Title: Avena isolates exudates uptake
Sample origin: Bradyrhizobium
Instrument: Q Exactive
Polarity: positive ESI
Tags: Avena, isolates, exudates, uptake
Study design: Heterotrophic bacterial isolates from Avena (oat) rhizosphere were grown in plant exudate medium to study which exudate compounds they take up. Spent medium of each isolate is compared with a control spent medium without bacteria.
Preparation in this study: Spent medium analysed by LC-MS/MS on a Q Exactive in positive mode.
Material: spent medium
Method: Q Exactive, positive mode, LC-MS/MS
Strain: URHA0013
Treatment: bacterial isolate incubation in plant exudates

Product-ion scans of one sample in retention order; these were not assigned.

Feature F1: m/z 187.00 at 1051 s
104.993	100
88.022	66
181.029	7
163.019	6
83.086	6

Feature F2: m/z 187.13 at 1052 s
104.993	100
187.127	92
88.022	87
83.086	14
130.939	4
163.019	4

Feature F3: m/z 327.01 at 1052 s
98.985	100
174.993	53
251.001	13
128.954	6

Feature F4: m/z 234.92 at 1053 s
128.954	100
144.994	11

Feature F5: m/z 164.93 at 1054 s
164.932	100
142.035	81
62.983	22
119.020	19
160.047	12
137.030	5
102.056	5
124.025	4
68.001	4
143.876	4
68.040	3

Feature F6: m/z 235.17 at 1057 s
235.170	100
128.954	93
144.993	10

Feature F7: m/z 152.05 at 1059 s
152.048	100
59.074	18
58.066	16
124.111	1
89.061	1

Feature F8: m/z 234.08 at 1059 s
128.954	100
234.077	54
144.994	41
112.074	12

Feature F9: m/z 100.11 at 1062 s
59.061	100
83.086	65
55.055	30
100.113	21
56.966	8
60.046	5
58.030	4

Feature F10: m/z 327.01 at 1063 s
98.985	100
174.993	44
251.001	13
144.928	4

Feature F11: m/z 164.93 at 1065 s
142.035	100
164.932	87
119.020	29
160.046	26
62.983	10
137.030	9
124.025	5
83.972	5
102.056	5
146.972	5

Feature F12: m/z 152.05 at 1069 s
152.048	100
59.074	24
58.066	18
89.061	1
62.936	1

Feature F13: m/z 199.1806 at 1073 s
74.097	100
199.181	76
100.076	32
111.118	23
69.071	20
175.986	10

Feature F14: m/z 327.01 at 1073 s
98.985	100
174.993	43
251.001	14

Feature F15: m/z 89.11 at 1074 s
70.066	100
72.082	98
72.045	67
71.069	14

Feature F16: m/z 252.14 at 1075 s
98.985	100
104.108	54
162.965	7
174.994	7
132.102	6
59.050	4

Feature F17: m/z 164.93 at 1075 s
164.931	100
142.035	99
119.020	35
160.047	19
62.983	12
124.025	7
101.010	6
102.056	6
124.038	5
74.998	5
137.030	5

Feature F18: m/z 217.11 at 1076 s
217.107	100
173.081	47
155.071	35
111.045	10
63.082	5

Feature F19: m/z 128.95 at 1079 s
62.983	100
55.055	19
88.076	7
107.129	5
82.066	5
96.919	5

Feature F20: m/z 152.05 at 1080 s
152.048	100
59.074	20
58.066	18
147.018	1
124.075	1

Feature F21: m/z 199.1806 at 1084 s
74.097	100
199.181	66
100.076	26
111.117	18
69.071	14
175.986	11

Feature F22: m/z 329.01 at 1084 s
98.985	100
174.992	32
176.990	11
252.997	5

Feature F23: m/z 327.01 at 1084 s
98.985	100
174.992	52
251.001	15

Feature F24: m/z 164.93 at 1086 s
142.035	100
164.931	86
119.020	28
160.046	26
137.030	10
62.983	8
89.030	4

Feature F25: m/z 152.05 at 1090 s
152.048	100
59.074	22
58.066	16
78.379	1

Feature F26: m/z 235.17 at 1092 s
235.170	100
128.954	23
179.107	11
144.993	7
112.075	4
210.053	3
166.072	3

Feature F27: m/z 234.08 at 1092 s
234.077	100
128.954	64
144.993	52
112.074	20
88.023	8
91.115	5

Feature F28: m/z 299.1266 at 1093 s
187.002	100
130.939	39
85.985	6

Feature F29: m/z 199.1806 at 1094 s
74.097	100
199.181	69
100.077	32
111.117	22
69.071	18
175.986	11

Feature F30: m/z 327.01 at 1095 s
98.985	100
174.993	40
251.000	12

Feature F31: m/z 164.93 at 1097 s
142.035	100
164.931	89
119.020	29
62.983	17
160.046	16
101.009	6
139.981	5

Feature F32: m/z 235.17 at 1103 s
235.170	100
128.954	23
144.993	5
169.073	3
59.905	3
61.046	2

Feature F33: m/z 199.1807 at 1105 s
74.097	100
199.181	74
100.076	31
111.118	24
69.071	22
175.986	12

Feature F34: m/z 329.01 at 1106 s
98.985	100
174.993	24
176.990	12
252.999	10

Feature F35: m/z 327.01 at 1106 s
98.985	100
174.993	52
251.001	19

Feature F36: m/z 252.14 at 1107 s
98.985	100
104.108	45
174.991	7
228.252	4
143.970	4
195.045	4

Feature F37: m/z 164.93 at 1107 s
164.931	100
142.035	81
119.020	28
62.983	19
160.046	18
137.030	6
75.022	4
106.038	4

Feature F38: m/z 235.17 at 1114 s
235.170	100
128.954	19
144.994	11
179.107	4
57.071	3
169.182	3
82.932	3
99.901	2
112.904	2
216.076	2

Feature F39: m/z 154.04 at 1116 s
59.074	100
58.066	83
149.973	32
95.061	29
131.962	27
50.018	14

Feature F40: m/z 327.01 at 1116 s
98.985	100
174.993	41
251.001	14

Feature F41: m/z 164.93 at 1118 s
164.931	100
142.035	88
119.020	30
160.046	18
62.983	9
137.030	6
124.025	5
62.921	4

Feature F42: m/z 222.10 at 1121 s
222.098	100
176.092	43
158.013	20
116.987	10
186.077	9
98.976	9
134.997	7
198.985	6
177.097	5
204.068	4
103.040	4
85.894	4
83.117	4

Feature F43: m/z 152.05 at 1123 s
152.048	100
59.074	23
58.066	17
69.993	1

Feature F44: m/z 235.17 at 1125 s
235.170	100
128.954	19
144.994	11
112.075	3
57.954	3

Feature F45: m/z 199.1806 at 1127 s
74.097	100
199.181	63
100.077	29
111.117	19
69.071	19
175.986	10

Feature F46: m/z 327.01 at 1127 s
98.985	100
174.993	46
251.001	16

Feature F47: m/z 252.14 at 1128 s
98.985	100
104.108	50
132.102	6
162.965	5
247.237	5
212.839	5
231.041	5

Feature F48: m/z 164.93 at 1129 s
142.035	100
164.931	100
119.019	35
160.046	22
137.030	8
62.983	8
59.893	4

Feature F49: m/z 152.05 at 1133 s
152.048	100
58.066	17
59.074	16
109.066	1
116.885	1

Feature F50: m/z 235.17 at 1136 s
235.170	100
128.954	20
144.993	10
179.107	4
108.102	2
110.149	2
104.850	2
133.165	2
75.905	2

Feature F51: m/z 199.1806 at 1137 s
74.097	100
199.181	69
100.076	35
111.118	20
69.071	19
175.986	10

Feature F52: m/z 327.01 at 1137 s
98.985	100
174.993	45
251.001	11

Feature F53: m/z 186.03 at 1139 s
88.022	100
163.018	83
181.029	67
83.086	9
130.939	8
142.069	7
124.938	6
144.151	5

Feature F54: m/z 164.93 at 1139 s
164.931	100
142.035	87
119.019	24
160.046	20
62.983	16
124.025	5
137.030	5
127.112	4

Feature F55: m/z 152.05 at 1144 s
152.048	100
59.074	19
58.066	16

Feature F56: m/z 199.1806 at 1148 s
74.097	100
199.181	69
100.076	31
69.071	18
111.118	16
175.986	10

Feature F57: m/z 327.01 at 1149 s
98.985	100
174.993	42
251.000	17

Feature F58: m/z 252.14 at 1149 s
98.985	100
104.108	51
96.058	5
62.983	5
74.067	4

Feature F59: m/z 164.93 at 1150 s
164.931	100
142.035	80
119.019	28
62.983	24
160.046	16
137.030	7
124.025	5
115.931	3

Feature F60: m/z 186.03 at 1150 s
88.022	100
163.019	92
181.029	76
83.087	10
104.992	6
77.030	4
